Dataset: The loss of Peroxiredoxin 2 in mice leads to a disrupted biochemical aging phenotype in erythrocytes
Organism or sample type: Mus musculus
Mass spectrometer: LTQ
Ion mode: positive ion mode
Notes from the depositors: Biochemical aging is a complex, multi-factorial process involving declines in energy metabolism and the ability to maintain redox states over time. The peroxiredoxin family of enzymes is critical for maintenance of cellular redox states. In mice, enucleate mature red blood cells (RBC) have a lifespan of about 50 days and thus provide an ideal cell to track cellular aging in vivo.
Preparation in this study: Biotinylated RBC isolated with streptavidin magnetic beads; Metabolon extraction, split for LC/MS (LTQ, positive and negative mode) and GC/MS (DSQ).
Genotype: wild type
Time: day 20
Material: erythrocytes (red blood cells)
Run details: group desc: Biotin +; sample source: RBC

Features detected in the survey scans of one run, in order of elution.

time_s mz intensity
158 601.9 1.3e4
158 409.1 1.3e4
158 383.3 1.2e4
158 254.2 1.1e4
158 628.1 1.0e4
158 398.1 8.9e3
158 613.5 8.7e3
158 618.8 8.0e3
158 619.9 6.2e3
158 621.9 1.1e4
158 420.1 9.0e3
158 287.0 8.3e3
158 302.9 7.9e3
158 318.1 6.7e3
159 140.2 1.3e4
159 165.0 2.2e4
159 177.0 1.4e4
159 307.1 7.4e3
159 248.0 6.9e3
159 322.3 6.4e3
160 268.2 2.2e4
160 273.1 8.3e3
160 269.2 8.2e3
160 335.2 7.5e3
160 805.4 6.9e3
160 233.3 1.9e4
160 134.2 1.2e4
160 412.7 1.1e4
160 295.1 8.2e3
160 311.1 7.2e3
160 329.1 7.1e3
160 242.1 7.0e3
160 122.2 6.6e3
161 344.2 6.1e4
161 178.1 1.8e4
161 241.1 8.8e3
161 270.2 6.1e3
161 176.1 1.6e4
161 161.0 1.6e4
161 220.0 1.2e4
